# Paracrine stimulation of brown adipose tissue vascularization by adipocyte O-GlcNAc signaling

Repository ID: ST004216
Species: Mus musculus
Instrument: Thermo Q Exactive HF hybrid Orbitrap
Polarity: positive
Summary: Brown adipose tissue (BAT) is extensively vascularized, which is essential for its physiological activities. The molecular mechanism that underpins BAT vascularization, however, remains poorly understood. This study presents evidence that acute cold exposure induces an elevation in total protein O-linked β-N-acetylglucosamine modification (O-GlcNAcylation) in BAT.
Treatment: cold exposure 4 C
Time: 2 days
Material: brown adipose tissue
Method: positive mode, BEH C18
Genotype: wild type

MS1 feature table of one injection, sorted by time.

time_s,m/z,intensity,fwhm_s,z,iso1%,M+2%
39,481.0941,1.1e6,2,-,-,-
39,522.1210,1.0e6,3,-,-,-
39,161.5433,1.0e6,2,-,-,-
39,276.1076,1.0e6,3,-,-,-
39,142.0265,8.8e5,4,-,-,-
39,525.0441,8.4e5,3,-,-,-
39,103.0390,7.8e5,2,-,-,-
39,273.1192,7.7e5,2,-,-,-
39,162.6835,7.6e5,2,-,-,-
39,541.0189,7.2e5,3,-,-,-
39,328.0671,7.0e5,2,-,-,-
39,162.6817,6.6e5,2,-,-,-
39,108.0114,6.6e5,7,-,-,-
39,263.0736,6.2e5,3,-,-,-
39,261.1192,6.2e5,2,-,-,-
39,132.0540,5.7e5,2,-,-,-
39,248.0876,5.6e5,4,-,-,-
39,345.1780,4.5e5,3,-,-,-
39,309.0876,3.9e5,2,-,-,-
39,256.1027,3.8e5,3,-,-,-
39,110.0271,4.9e6,3,-,-,-
39,74.0601,4.8e6,2,-,-,-
39,245.0801,3.7e6,2,-,-,-
39,273.0749,2.6e6,3,-,-,-
39,501.0663,2.5e6,3,-,-,-
39,132.0657,2.5e6,3,-,-,-
39,523.1049,2.1e6,2,-,-,-
39,495.1096,1.6e6,2,-,-,-
39,234.1084,8.8e5,3,-,-,-
39,751.0938,8.3e5,2,-,-,-
39,210.9597,7.9e5,3,-,-,-
39,620.1237,6.1e5,2,-,-,-
39,303.9478,5.6e5,7,-,-,-
39,181.0707,5.5e5,6,-,-,-
39,428.9626,4.6e5,7,-,-,-
39,117.7327,4.2e5,4,-,-,-
39,503.0619,4.0e5,2,-,-,-
40,166.0533,4.4e6,2,-,-,-
40,259.0593,4.4e6,4,-,-,-
40,263.1963,3.0e6,2,-,-,-
